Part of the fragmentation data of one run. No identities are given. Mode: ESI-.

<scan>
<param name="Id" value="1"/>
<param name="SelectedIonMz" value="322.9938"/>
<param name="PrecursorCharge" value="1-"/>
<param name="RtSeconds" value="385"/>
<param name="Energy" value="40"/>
<Mz>308.067 302.992 300.999 283.013 282.985 266.990 262.993 256.988 254.990 252.993 242.986 234.999 232.987 216.989 214.992 199.001 178.994 166.992 130.086 116.995 96.959 92.995</Mz>
<RelativeIntensity>11 100 9 32 55 9 42 10 24 11 20 23 9 63 23 8 8 11 11 11 17 9</RelativeIntensity>
</scan>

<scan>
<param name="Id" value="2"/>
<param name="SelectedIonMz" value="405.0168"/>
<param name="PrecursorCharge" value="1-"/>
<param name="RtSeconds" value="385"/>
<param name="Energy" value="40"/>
<Mz>385.003 364.997 344.999 336.997 324.990 316.992 304.991 301.012 297.000 290.991 288.992 281.002 278.991 276.994 260.995 257.008 254.990 252.991 240.989 228.993 216.991 92.996</Mz>
<RelativeIntensity>100 97 63 19 74 24 35 46 29 24 17 59 35 53 54 16 19 17 64 25 17 20</RelativeIntensity>
</scan>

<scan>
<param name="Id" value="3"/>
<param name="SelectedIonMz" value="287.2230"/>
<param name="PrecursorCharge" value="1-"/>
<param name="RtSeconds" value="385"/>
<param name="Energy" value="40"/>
<Mz>287.223 285.208 269.212 267.024 266.991 247.000 241.218 239.205 238.992 226.993 220.987 219.774 218.986 216.989 206.990 199.001 190.992 178.993 154.992 127.112 116.996 113.096</Mz>
<RelativeIntensity>100 2 2 1 13 5 2 1 1 5 1 1 2 3 1 1 1 2 1 2 1 1</RelativeIntensity>
</scan>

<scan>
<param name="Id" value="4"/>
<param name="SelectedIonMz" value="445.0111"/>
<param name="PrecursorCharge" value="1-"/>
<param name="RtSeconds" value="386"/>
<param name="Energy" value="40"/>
<Mz>445.010 425.004 404.990 384.990 377.194 364.993 344.986 341.009 320.999 318.986 309.210 300.997 290.991 288.994 280.985 268.985 252.992 240.990 214.081 214.055 112.984 104.953</Mz>
<RelativeIntensity>100 44 40 37 31 37 10 12 12 17 11 42 23 17 11 11 16 12 18 68 30 13</RelativeIntensity>
</scan>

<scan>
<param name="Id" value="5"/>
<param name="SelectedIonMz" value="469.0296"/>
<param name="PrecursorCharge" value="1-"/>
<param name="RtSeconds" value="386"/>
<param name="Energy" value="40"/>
<Mz>449.011 429.005 409.005 389.001 382.997 369.003 365.028 348.997 345.019 342.986 340.991 325.010 316.985 305.002 302.989 300.980 284.995 278.988 266.989 264.989 216.992 112.985</Mz>
<RelativeIntensity>71 43 53 39 19 41 17 36 47 21 31 55 22 82 21 17 69 29 27 100 18 25</RelativeIntensity>
</scan>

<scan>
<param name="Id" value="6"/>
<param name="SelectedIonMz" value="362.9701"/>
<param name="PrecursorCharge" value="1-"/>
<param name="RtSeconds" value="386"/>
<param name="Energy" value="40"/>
<Mz>342.998 322.992 318.980 314.993 302.992 283.001 276.995 274.998 266.990 262.997 256.983 252.993 228.989 226.996 226.969 213.945 190.993 170.987 168.988 158.978 130.982 118.991</Mz>
<RelativeIntensity>66 90 100 15 88 25 11 11 11 14 23 13 20 12 13 44 15 18 73 40 14 32</RelativeIntensity>
</scan>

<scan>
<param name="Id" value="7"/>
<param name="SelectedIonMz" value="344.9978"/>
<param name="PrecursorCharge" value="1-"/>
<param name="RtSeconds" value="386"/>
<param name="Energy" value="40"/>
<Mz>345.001 325.000 316.990 304.996 300.977 296.997 284.998 278.985 276.994 266.990 264.988 256.988 245.005 240.987 238.996 228.989 214.247 192.991 190.992 152.998 96.960 92.996</Mz>
<RelativeIntensity>100 76 16 68 12 17 67 29 36 14 87 40 12 16 13 33 47 12 16 12 12 11</RelativeIntensity>
</scan>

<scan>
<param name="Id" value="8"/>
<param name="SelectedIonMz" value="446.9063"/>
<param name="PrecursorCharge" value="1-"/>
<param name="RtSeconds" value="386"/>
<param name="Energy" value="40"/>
<Mz>426.999 406.991 386.998 366.994 346.991 340.986 326.992 318.987 310.935 303.013 301.004 298.994 290.991 283.004 262.998 252.992 243.102 242.943 214.995 174.955 146.960 118.966</Mz>
<RelativeIntensity>12 11 9 9 6 5 6 4 7 6 4 4 8 6 6 5 4 55 4 100 48 6</RelativeIntensity>
</scan>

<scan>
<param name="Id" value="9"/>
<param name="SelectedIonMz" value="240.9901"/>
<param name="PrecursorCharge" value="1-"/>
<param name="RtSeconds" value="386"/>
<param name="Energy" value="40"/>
<Mz>240.993 221.006 220.987 214.121 214.095 200.997 193.009 192.989 190.993 180.990 173.004 164.997 157.009 154.992 152.996 142.992 140.997 116.996 110.975 104.996 104.953 92.996</Mz>
<RelativeIntensity>100 21 55 8 8 16 4 23 5 6 9 2 2 58 5 3 3 2 11 2 10 5</RelativeIntensity>
</scan>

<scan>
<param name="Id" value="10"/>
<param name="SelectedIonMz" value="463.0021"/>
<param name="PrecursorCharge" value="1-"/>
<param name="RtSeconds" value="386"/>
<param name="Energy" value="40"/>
<Mz>443.007 422.999 402.994 395.209 382.997 362.997 342.988 338.992 318.983 314.990 301.010 290.991 288.994 268.988 266.989 240.990 214.019 190.930 146.939 112.986 102.949 92.995</Mz>
<RelativeIntensity>39 40 32 9 19 20 14 11 11 16 13 21 9 11 11 11 100 17 18 17 11 11</RelativeIntensity>
</scan>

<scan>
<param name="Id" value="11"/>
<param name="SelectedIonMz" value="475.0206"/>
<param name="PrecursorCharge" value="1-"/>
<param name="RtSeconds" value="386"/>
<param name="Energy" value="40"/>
<Mz>454.997 435.001 414.996 406.998 400.209 395.001 387.003 374.998 354.990 328.984 326.993 307.006 302.989 300.991 298.995 283.004 262.994 252.991 246.998 240.990 238.995 216.991</Mz>
<RelativeIntensity>87 100 85 21 18 54 24 65 28 19 51 30 20 72 20 29 19 23 21 19 20 23</RelativeIntensity>
</scan>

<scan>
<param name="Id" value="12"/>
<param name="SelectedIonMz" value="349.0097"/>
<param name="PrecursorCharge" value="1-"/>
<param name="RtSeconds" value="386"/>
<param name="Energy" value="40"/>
<Mz>328.991 308.996 300.996 288.995 282.986 280.989 278.989 268.988 264.994 261.148 261.000 252.988 249.000 240.988 238.996 223.002 221.005 216.992 205.010 202.995 178.994 116.996</Mz>
<RelativeIntensity>100 52 21 70 9 13 8 31 12 13 9 17 8 35 8 8 7 10 7 10 7 7</RelativeIntensity>
</scan>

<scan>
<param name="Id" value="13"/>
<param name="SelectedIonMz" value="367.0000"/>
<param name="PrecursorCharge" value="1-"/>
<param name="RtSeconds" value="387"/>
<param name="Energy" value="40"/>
<Mz>366.995 347.000 326.994 318.988 308.073 307.066 306.988 298.998 290.990 286.998 278.991 276.994 266.992 259.002 250.997 243.008 240.988 238.996 223.002 216.991 215.975 202.995</Mz>
<RelativeIntensity>100 57 50 10 10 7 41 11 9 14 28 9 12 10 8 7 28 13 10 10 26 8</RelativeIntensity>
</scan>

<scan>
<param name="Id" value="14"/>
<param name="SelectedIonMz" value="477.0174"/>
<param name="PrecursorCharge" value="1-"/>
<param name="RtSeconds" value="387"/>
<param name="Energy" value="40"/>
<Mz>477.016 457.009 437.013 417.007 408.995 397.001 376.994 352.995 350.991 348.999 341.064 332.999 326.994 312.995 302.992 300.998 290.992 273.079 264.994 240.992 229.088 92.996</Mz>
<RelativeIntensity>100 45 28 30 13 22 33 11 12 10 40 15 14 19 19 28 10 28 23 10 15 12</RelativeIntensity>
</scan>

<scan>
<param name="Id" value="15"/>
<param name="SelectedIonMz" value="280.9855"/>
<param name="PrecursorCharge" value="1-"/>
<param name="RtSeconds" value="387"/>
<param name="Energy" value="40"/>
<Mz>261.000 252.989 240.988 233.005 232.982 231.005 221.004 216.989 214.995 213.018 212.999 204.989 200.997 194.987 190.995 166.992 164.997 154.994 144.991 132.991 116.995 92.995</Mz>
<RelativeIntensity>68 16 100 7 32 8 17 11 6 5 9 20 11 13 7 16 8 6 5 5 29 5</RelativeIntensity>
</scan>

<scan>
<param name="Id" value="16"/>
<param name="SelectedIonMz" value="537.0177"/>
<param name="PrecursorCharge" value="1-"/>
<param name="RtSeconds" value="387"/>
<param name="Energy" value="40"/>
<Mz>516.999 497.006 477.007 457.015 436.994 413.006 393.000 372.995 352.981 342.998 305.004 302.989 300.991 284.997 228.990 178.994 112.985 84.110</Mz>
<RelativeIntensity>42 33 29 22 27 51 52 77 100 22 22 42 76 22 20 20 51 17</RelativeIntensity>
</scan>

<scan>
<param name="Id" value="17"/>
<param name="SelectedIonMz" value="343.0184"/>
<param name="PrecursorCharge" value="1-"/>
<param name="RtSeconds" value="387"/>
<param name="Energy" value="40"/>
<Mz>322.998 314.993 302.992 283.008 274.998 266.986 262.998 256.984 255.011 254.989 252.989 242.991 234.999 228.989 226.993 216.989 214.995 178.995 142.993 140.997 116.996 68.995</Mz>
<RelativeIntensity>100 14 100 49 14 19 39 19 12 13 19 17 28 17 15 33 23 11 12 12 11 14</RelativeIntensity>
</scan>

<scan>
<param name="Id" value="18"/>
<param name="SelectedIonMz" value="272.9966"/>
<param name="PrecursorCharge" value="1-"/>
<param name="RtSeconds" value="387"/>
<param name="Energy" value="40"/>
<Mz>272.995 261.074 253.016 252.993 244.987 233.010 232.987 229.084 216.992 214.938 212.997 206.095 205.086 205.010 204.991 202.992 185.003 178.994 178.099 166.992 140.996 116.995</Mz>
<RelativeIntensity>100 11 9 71 8 18 51 13 8 23 14 14 17 7 26 10 10 8 9 20 7 18</RelativeIntensity>
</scan>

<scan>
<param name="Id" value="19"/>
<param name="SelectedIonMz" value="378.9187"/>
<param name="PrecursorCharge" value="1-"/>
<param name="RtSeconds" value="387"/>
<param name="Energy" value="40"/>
<Mz>358.992 338.984 318.978 311.223 310.992 310.211 298.991 290.984 271.000 252.989 250.992 243.100 242.944 240.989 214.773 174.955 146.960 118.965</Mz>
<RelativeIntensity>18 17 15 3 3 4 5 15 4 5 4 3 24 3 10 100 47 5</RelativeIntensity>
</scan>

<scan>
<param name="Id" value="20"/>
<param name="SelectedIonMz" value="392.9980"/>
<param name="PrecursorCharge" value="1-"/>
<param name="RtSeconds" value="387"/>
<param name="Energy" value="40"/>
<Mz>393.002 373.001 352.992 332.995 325.207 312.996 306.986 304.991 302.992 300.988 292.989 285.000 266.990 264.988 256.987 226.995 216.989 214.236 144.992 118.993 112.985 68.995</Mz>
<RelativeIntensity>100 63 66 41 16 34 16 13 15 15 24 14 18 35 11 9 18 53 11 11 11 13</RelativeIntensity>
</scan>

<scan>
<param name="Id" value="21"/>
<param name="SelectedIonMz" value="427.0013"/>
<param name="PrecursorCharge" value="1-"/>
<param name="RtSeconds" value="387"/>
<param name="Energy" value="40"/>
<Mz>427.008 406.999 386.992 366.995 359.283 358.994 358.269 346.995 340.989 338.994 326.994 318.988 300.992 298.995 291.162 290.991 283.003 252.993 222.964 215.204 215.179 112.985</Mz>
<RelativeIntensity>100 50 46 37 17 12 33 32 15 20 32 19 27 11 11 25 11 17 15 50 13 25</RelativeIntensity>
</scan>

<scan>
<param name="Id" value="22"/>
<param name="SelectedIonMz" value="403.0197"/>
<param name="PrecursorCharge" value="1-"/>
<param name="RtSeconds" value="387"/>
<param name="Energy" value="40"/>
<Mz>383.001 362.997 342.991 335.049 335.000 323.000 316.989 314.993 302.993 300.997 298.998 291.059 283.004 278.985 274.993 266.991 256.986 248.999 247.002 228.992 214.121 92.996</Mz>
<RelativeIntensity>78 77 67 18 19 47 34 55 38 33 23 16 23 43 35 39 16 14 21 20 100 22</RelativeIntensity>
</scan>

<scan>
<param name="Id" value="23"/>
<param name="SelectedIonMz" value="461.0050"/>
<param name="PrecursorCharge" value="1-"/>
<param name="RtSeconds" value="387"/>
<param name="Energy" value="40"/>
<Mz>461.002 441.005 421.006 401.000 380.994 360.999 355.009 352.990 340.989 332.997 317.001 314.992 312.993 301.003 290.991 272.999 264.994 240.992 216.271 112.985 92.995 68.995</Mz>
<RelativeIntensity>100 48 35 27 23 15 12 15 13 10 9 16 11 16 12 11 22 12 43 13 9 10</RelativeIntensity>
</scan>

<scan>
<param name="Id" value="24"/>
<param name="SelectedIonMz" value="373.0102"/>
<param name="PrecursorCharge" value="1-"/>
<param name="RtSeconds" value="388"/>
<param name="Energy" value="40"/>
<Mz>357.014 352.997 332.997 327.158 312.996 305.181 304.991 304.914 292.990 284.996 266.986 264.989 248.995 228.989 226.996 225.009 216.989 213.974 213.948 174.956 146.961 135.080</Mz>
<RelativeIntensity>56 100 86 38 80 21 22 23 62 32 56 76 30 35 22 25 32 52 29 32 27 22</RelativeIntensity>
</scan>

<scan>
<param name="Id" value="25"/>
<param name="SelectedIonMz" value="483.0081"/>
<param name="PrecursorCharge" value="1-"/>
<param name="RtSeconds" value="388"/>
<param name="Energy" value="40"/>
<Mz>483.002 463.012 443.003 423.007 402.993 383.008 379.000 374.994 358.995 339.031 338.992 319.022 318.986 301.006 299.014 290.992 279.008 259.001 252.993 215.876 215.852 152.997</Mz>
<RelativeIntensity>100 42 31 29 31 19 14 17 18 15 30 14 30 19 16 32 20 19 13 85 19 13</RelativeIntensity>
</scan>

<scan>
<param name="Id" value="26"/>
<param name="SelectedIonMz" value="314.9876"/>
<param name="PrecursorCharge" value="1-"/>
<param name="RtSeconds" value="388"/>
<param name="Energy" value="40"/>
<Mz>301.005 295.010 294.986 274.999 266.985 264.994 254.991 247.000 244.983 235.002 228.989 226.995 216.989 206.989 178.992 178.951 141.012 140.997 116.996 110.975 68.995 62.963</Mz>
<RelativeIntensity>9 22 88 45 100 12 14 26 31 10 56 25 25 11 29 9 12 11 13 22 9 30</RelativeIntensity>
</scan>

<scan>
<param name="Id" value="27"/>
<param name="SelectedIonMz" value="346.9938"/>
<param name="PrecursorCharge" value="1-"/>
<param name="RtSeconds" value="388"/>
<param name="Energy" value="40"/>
<Mz>326.994 306.988 300.984 298.998 290.992 287.001 278.991 276.993 266.990 259.000 256.988 240.989 238.997 228.990 223.002 218.990 213.772 211.001 202.995 190.994 116.996 112.986</Mz>
<RelativeIntensity>92 100 14 16 9 22 49 9 11 19 9 61 25 7 8 11 35 7 12 14 12 8</RelativeIntensity>
</scan>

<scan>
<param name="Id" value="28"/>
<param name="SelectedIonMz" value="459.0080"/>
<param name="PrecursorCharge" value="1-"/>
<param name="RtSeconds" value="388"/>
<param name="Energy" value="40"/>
<Mz>459.007 439.014 419.002 399.001 378.998 370.999 358.994 350.992 338.996 323.088 302.990 300.985 292.987 271.003 264.992 262.997 250.995 240.993 214.186 214.150 214.112 214.076</Mz>
<RelativeIntensity>100 33 31 25 27 9 22 14 24 19 13 12 11 8 14 12 10 9 10 31 24 9</RelativeIntensity>
</scan>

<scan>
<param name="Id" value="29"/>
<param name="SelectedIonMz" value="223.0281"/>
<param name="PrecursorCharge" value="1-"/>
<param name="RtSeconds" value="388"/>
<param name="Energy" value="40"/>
<Mz>223.028 217.878 206.997 205.123 203.013 202.993 195.138 194.989 183.007 182.989 175.001 154.992 150.989 149.009 128.996 116.995 108.991 93.000 74.990</Mz>
<RelativeIntensity>100 1 4 1 1 6 1 1 1 4 1 3 1 7 1 3 1 2 8</RelativeIntensity>
</scan>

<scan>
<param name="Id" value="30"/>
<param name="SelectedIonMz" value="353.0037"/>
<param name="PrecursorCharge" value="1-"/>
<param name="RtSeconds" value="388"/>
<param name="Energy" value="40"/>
<Mz>332.996 312.997 304.990 302.992 292.990 285.212 284.996 273.000 266.986 264.988 248.998 245.007 228.993 226.996 216.989 215.899 214.996 178.995 170.989 148.957 116.996 92.996</Mz>
<RelativeIntensity>96 69 21 14 61 12 37 15 100 86 16 18 24 21 48 47 13 19 12 29 15 16</RelativeIntensity>
</scan>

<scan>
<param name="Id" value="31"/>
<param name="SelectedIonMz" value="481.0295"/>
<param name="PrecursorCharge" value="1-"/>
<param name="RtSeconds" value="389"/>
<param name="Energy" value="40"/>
<Mz>461.000 440.999 420.999 401.000 396.997 380.996 376.988 360.998 357.015 337.006 317.003 300.981 297.001 290.990 276.994 273.000 268.986 264.990 240.992 238.995 214.257 92.995</Mz>
<RelativeIntensity>100 87 98 71 31 40 39 31 37 46 39 84 68 29 66 36 32 37 33 28 48 37</RelativeIntensity>
</scan>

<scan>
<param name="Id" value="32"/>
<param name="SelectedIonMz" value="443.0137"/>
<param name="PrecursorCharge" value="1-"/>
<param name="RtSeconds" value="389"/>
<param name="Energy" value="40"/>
<Mz>443.010 423.000 402.997 382.992 362.995 354.989 342.990 322.997 314.993 301.012 300.971 290.989 276.993 274.997 240.992 238.934 213.796 170.945 125.097 116.995 112.984 102.956</Mz>
<RelativeIntensity>100 50 44 40 33 11 22 12 25 17 10 11 9 9 12 22 98 14 8 10 32 59</RelativeIntensity>
</scan>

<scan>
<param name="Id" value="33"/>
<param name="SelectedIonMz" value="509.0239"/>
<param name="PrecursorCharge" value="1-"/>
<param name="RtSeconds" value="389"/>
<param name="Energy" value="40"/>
<Mz>489.012 468.991 449.010 428.998 408.999 400.993 388.995 385.010 344.999 333.000 324.994 304.915 301.003 300.952 213.890 213.824 213.788 213.750 174.955 146.962 112.986 92.995</Mz>
<RelativeIntensity>59 28 30 24 31 17 20 18 17 18 30 90 23 16 16 28 96 24 100 53 16 18</RelativeIntensity>
</scan>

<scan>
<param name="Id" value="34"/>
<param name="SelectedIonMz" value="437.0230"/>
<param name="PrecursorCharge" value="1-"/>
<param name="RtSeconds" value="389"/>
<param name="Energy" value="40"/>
<Mz>418.966 417.006 397.001 376.995 369.234 356.991 336.998 326.993 316.992 313.012 309.001 302.989 300.988 293.004 290.991 288.989 272.996 266.990 252.989 240.993 164.929 92.995</Mz>
<RelativeIntensity>27 100 76 86 33 53 55 30 36 31 34 26 42 32 38 52 53 41 64 31 40 22</RelativeIntensity>
</scan>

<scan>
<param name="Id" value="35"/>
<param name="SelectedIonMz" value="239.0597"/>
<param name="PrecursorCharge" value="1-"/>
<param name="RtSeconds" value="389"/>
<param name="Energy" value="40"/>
<Mz>223.028 218.987 213.812 195.139 190.992 102.956 91.021 74.990</Mz>
<RelativeIntensity>100 7 5 69 6 9 7 5</RelativeIntensity>
</scan>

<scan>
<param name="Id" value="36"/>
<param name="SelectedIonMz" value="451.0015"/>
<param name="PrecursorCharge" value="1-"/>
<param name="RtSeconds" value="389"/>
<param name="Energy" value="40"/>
<Mz>431.006 411.003 390.994 370.995 350.995 346.996 342.984 340.987 326.992 314.991 307.021 306.985 302.988 301.002 290.992 278.991 264.993 247.003 240.992 213.833 178.950 110.975</Mz>
<RelativeIntensity>46 45 52 19 24 13 11 11 21 16 15 19 12 22 10 20 11 22 11 100 11 11</RelativeIntensity>
</scan>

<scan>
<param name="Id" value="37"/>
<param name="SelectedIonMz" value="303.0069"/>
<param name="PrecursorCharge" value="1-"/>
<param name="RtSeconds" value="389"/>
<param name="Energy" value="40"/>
<Mz>283.016 282.986 262.998 254.990 252.993 242.991 236.998 234.999 223.002 216.989 216.074 214.992 204.992 199.001 178.993 166.992 166.926 154.992 140.996 116.995 92.996 68.995</Mz>
<RelativeIntensity>24 100 38 29 6 17 8 26 8 93 9 28 7 5 11 19 7 16 7 15 10 5</RelativeIntensity>
</scan>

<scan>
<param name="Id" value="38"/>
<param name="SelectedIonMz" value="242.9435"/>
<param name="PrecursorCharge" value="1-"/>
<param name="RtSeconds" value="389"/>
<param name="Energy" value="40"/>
<Mz>223.002 222.979 215.836 202.991 194.987 174.955 166.992 160.976 146.960 118.965</Mz>
<RelativeIntensity>7 3 4 8 5 100 3 3 72 16</RelativeIntensity>
</scan>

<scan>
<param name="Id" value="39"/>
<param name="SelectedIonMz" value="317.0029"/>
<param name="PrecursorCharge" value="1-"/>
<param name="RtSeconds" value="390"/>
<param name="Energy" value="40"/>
<Mz>296.989 276.988 266.987 256.982 248.956 228.989 180.972 112.984</Mz>
<RelativeIntensity>7 6 4 5 3 4 12 100</RelativeIntensity>
</scan>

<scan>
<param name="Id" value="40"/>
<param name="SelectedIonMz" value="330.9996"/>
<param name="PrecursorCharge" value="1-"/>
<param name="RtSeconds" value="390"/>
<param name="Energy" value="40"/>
<Mz>310.997 302.992 301.010 300.969 290.991 282.984 271.001 266.990 264.993 262.997 250.993 244.983 240.988 230.990 223.001 216.989 214.993 202.995 180.991 178.993 166.994 130.992</Mz>
<RelativeIntensity>53 9 7 7 100 7 23 7 10 10 23 22 15 7 7 21 11 8 8 11 7 11</RelativeIntensity>
</scan>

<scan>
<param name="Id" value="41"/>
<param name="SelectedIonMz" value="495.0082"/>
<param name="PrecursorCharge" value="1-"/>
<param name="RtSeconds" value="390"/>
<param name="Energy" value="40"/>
<Mz>495.008 475.011 455.000 435.000 414.996 395.002 386.991 379.003 374.993 350.988 330.983 301.007 290.952 271.000 252.991 240.991 226.994 222.964 213.950 204.991 154.975 112.984</Mz>
<RelativeIntensity>54 21 18 21 18 12 11 8 9 8 8 20 17 8 9 8 8 9 100 10 10 31</RelativeIntensity>
</scan>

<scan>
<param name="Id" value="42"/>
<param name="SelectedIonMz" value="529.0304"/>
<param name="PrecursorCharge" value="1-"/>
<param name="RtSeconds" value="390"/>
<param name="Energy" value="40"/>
<Mz>509.011 489.005 468.998 449.000 401.711 385.009 365.000 354.990 344.998 324.993 323.918 317.009 314.987 300.998 290.990 288.994 285.021 276.993 213.778 112.984 59.958 59.013</Mz>
<RelativeIntensity>72 68 48 44 24 28 32 27 37 41 32 35 39 100 27 31 29 32 25 32 25 34</RelativeIntensity>
</scan>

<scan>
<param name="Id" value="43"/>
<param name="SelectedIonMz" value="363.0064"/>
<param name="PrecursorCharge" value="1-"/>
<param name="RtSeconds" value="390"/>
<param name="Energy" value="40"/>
<Mz>363.003 342.997 322.991 318.984 314.993 302.992 294.987 283.002 274.998 262.992 256.988 235.003 228.989 226.996 226.969 216.992 190.995 170.989 168.990 158.978 130.983 92.996</Mz>
<RelativeIntensity>100 46 57 8 14 62 9 15 10 14 21 8 15 12 18 8 10 8 8 38 20 9</RelativeIntensity>
</scan>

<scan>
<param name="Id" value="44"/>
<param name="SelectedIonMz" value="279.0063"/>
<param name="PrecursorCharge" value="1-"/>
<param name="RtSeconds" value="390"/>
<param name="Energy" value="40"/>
<Mz>259.000 250.996 238.993 231.007 230.986 228.992 218.987 210.998 209.004 202.992 193.010 192.992 190.992 188.998 168.993 152.996 146.988 142.993 140.997 116.995 92.994 68.995</Mz>
<RelativeIntensity>93 8 100 33 5 8 56 35 4 13 4 10 56 4 3 4 9 6 9 14 12 4</RelativeIntensity>
</scan>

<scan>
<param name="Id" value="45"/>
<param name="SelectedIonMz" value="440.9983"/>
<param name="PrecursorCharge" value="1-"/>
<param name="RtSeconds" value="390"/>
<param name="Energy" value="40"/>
<Mz>421.007 400.997 380.989 373.260 361.000 352.991 340.987 336.990 333.001 320.998 316.981 314.992 312.995 304.915 292.989 266.984 264.993 216.991 215.943 174.956 146.960 116.995</Mz>
<RelativeIntensity>38 42 35 100 20 19 12 25 11 13 33 25 20 49 18 30 21 11 54 53 35 11</RelativeIntensity>
</scan>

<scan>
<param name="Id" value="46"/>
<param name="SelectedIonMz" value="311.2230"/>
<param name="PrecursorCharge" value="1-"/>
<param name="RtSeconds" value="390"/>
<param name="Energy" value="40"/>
<Mz>311.227 293.212 290.992 271.003 267.196 250.993 243.100 242.944 240.989 230.986 223.000 216.989 215.113 213.185 204.989 202.992 197.154 174.955 171.102 146.960 118.965</Mz>
<RelativeIntensity>50 9 21 10 5 11 6 9 5 4 5 3 7 7 4 5 4 100 6 53 8</RelativeIntensity>
</scan>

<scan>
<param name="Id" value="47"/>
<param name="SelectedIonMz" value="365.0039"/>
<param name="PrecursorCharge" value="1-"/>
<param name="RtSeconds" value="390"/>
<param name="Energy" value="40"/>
<Mz>344.991 324.998 316.990 304.994 301.003 296.995 284.998 278.985 276.994 266.989 264.993 260.998 256.988 240.993 238.997 228.992 216.991 190.995 178.995 125.097 116.996 92.995</Mz>
<RelativeIntensity>84 100 42 57 21 38 26 93 67 22 55 16 37 33 23 52 15 18 21 16 15 18</RelativeIntensity>
</scan>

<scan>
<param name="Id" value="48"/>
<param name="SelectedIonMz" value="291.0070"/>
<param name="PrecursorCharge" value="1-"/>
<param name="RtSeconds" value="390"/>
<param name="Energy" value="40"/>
<Mz>271.007 270.983 250.993 243.011 242.989 240.989 230.986 223.137 223.030 223.001 213.939 213.913 204.989 202.992 192.991 187.000 162.998 154.992 142.994 112.986 108.991 92.995</Mz>
<RelativeIntensity>76 32 100 13 14 42 38 12 15 40 22 54 86 50 11 18 21 33 13 14 14 12</RelativeIntensity>
</scan>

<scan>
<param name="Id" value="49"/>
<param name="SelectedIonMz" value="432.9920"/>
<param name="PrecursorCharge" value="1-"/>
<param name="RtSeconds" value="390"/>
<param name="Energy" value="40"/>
<Mz>413.005 392.999 372.999 352.992 344.996 333.000 326.991 324.997 312.995 309.001 306.986 304.987 301.004 288.990 284.979 278.991 276.994 268.987 266.989 264.993 240.988 216.992</Mz>
<RelativeIntensity>98 100 97 98 22 29 21 24 30 30 27 21 45 46 66 28 32 21 21 32 42 20</RelativeIntensity>
</scan>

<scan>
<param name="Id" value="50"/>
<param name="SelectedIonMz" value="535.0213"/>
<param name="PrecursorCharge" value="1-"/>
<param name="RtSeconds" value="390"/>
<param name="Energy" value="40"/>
<Mz>515.011 495.007 474.999 411.002 370.998 318.160 301.021 300.980 228.989 204.991 202.993 125.978 92.995 90.122 69.007 68.995</Mz>
<RelativeIntensity>79 94 100 71 50 47 50 87 59 64 55 55 55 45 47 63</RelativeIntensity>
</scan>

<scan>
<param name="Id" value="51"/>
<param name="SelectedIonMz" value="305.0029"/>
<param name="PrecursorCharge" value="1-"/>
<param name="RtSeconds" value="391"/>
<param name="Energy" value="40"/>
<Mz>287.165 284.997 264.993 256.988 254.989 249.150 244.987 237.000 228.988 224.997 216.989 214.993 214.206 214.180 190.994 178.992 174.955 154.994 146.960 135.080 125.098 118.965</Mz>
<RelativeIntensity>10 68 100 15 7 25 51 11 13 13 54 13 13 21 9 32 97 8 70 34 10 14</RelativeIntensity>
</scan>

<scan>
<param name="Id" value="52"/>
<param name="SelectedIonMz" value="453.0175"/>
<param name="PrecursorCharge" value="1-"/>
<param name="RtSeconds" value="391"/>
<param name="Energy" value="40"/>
<Mz>433.008 413.001 392.995 373.003 352.994 316.948 248.960 180.972 112.984</Mz>
<RelativeIntensity>6 5 3 3 4 6 41 22 100</RelativeIntensity>
</scan>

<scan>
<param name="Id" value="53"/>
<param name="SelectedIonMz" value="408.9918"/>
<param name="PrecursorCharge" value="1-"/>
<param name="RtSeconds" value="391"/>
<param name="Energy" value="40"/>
<Mz>388.999 368.992 349.000 340.991 328.994 324.993 320.997 308.999 304.983 302.991 290.992 288.996 280.989 273.078 264.991 252.988 233.007 216.991 214.233 214.207 202.994 92.995</Mz>
<RelativeIntensity>73 71 50 52 42 18 15 34 65 32 22 25 25 16 20 44 14 17 100 29 14 14</RelativeIntensity>
</scan>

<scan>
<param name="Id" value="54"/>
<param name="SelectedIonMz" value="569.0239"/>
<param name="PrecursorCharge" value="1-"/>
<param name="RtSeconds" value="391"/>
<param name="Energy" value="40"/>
<Mz>569.021 509.017 501.313 486.320 448.998 428.421 425.004 404.998 400.999 384.996 364.986 301.010 213.999 213.973 108.991 78.957 57.034</Mz>
<RelativeIntensity>34 11 16 16 10 8 8 12 8 14 15 19 27 100 8 7 13</RelativeIntensity>
</scan>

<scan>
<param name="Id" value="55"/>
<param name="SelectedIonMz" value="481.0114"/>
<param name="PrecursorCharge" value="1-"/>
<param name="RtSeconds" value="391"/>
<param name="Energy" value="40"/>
<Mz>461.002 440.995 421.004 400.999 380.998 360.996 352.997 340.997 337.010 332.998 317.004 314.992 301.002 296.999 288.994 276.995 273.002 264.994 255.235 252.992 240.991 216.990</Mz>
<RelativeIntensity>82 85 55 39 56 27 28 25 30 24 26 26 100 30 25 51 29 23 30 29 34 23</RelativeIntensity>
</scan>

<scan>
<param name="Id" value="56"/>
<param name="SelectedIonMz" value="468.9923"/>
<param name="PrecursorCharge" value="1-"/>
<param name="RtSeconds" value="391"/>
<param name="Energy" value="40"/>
<Mz>448.996 428.999 409.006 388.996 368.996 364.988 348.998 345.019 342.985 340.992 325.012 305.007 302.990 301.004 285.000 278.986 266.991 264.989 252.993 116.996 112.986 68.995</Mz>
<RelativeIntensity>87 94 61 85 62 22 63 24 31 30 54 74 32 83 67 33 22 100 26 22 57 29</RelativeIntensity>
</scan>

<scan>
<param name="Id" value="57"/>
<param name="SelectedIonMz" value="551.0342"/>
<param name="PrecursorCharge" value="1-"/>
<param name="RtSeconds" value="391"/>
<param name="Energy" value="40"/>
<Mz>531.026 513.290 511.020 471.000 407.012 387.010 367.003 346.995 326.993 309.082 305.232 301.011 300.971 270.047 169.011 74.879 56.911 54.929</Mz>
<RelativeIntensity>93 32 52 54 37 58 65 70 100 33 34 69 57 34 29 29 34 28</RelativeIntensity>
</scan>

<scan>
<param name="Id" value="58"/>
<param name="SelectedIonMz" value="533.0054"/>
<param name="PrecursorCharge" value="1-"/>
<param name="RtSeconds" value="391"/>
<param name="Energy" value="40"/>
<Mz>533.009 513.017 493.005 453.007 429.002 369.023 349.011 340.989 329.006 318.988 308.997 302.987 300.990 290.990 288.992 261.113 248.931 221.007 119.069 112.985 68.019 59.013</Mz>
<RelativeIntensity>100 39 39 34 22 25 43 42 55 26 48 26 62 25 37 30 23 25 21 38 19 28</RelativeIntensity>
</scan>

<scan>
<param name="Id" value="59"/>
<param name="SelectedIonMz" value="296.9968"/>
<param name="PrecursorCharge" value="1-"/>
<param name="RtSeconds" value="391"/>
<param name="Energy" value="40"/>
<Mz>297.001 281.020 276.989 264.985 256.983 248.996 240.992 236.999 230.985 228.989 226.994 216.090 211.001 209.004 206.989 190.992 188.998 180.989 178.994 149.009 140.995 116.996</Mz>
<RelativeIntensity>100 3 48 7 47 26 3 4 5 41 5 10 3 4 3 9 3 7 4 12 6 3</RelativeIntensity>
</scan>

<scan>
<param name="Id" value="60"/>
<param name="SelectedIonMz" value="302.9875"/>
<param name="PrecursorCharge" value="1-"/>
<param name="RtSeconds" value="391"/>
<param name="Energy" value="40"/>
<Mz>300.983 283.016 282.986 262.998 254.990 252.994 242.991 236.998 234.999 232.985 216.989 215.934 214.992 204.992 178.995 176.997 166.992 166.926 154.992 140.996 116.995 92.995</Mz>
<RelativeIntensity>6 29 100 41 32 8 17 6 22 6 83 24 28 8 8 7 20 8 17 7 15 13</RelativeIntensity>
</scan>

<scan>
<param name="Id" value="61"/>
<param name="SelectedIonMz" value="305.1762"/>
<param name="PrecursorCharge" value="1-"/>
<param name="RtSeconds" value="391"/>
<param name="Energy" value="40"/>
<Mz>305.176 287.166 284.997 276.994 264.994 256.988 249.149 245.011 244.988 228.989 224.999 217.010 216.989 214.992 197.004 178.992 174.955 154.994 146.960 135.080 118.965 68.995</Mz>
<RelativeIntensity>81 10 65 8 97 14 22 7 43 12 7 9 49 14 9 28 100 9 74 36 14 7</RelativeIntensity>
</scan>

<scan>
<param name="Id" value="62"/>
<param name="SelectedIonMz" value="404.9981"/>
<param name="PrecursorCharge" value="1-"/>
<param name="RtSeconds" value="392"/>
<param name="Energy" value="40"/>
<Mz>405.004 385.001 364.995 344.991 337.166 336.995 324.990 316.990 304.990 301.010 297.000 290.990 281.006 278.990 276.988 260.995 254.990 240.988 238.995 228.991 116.995 68.995</Mz>
<RelativeIntensity>100 47 61 28 9 7 40 15 17 14 15 8 13 18 21 19 10 23 8 8 8 8</RelativeIntensity>
</scan>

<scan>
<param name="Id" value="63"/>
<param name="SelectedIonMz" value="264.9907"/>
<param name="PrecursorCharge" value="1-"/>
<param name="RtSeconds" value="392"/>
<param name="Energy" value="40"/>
<Mz>264.989 244.983 224.996 216.989 216.967 214.996 205.011 204.992 197.002 194.989 178.992 176.996 166.994 154.994 128.995 116.996 112.986 96.959</Mz>
<RelativeIntensity>100 46 6 50 2 3 2 2 4 3 24 4 3 2 4 3 3 18</RelativeIntensity>
</scan>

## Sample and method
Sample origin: Triticum aestivum
Acquired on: Thermo Q Exactive HF-X Orbitrap
Method: negative polarity, C18
Extract: 80% methanol
Strain: Zhengmai 7698
Material: grain
Sample: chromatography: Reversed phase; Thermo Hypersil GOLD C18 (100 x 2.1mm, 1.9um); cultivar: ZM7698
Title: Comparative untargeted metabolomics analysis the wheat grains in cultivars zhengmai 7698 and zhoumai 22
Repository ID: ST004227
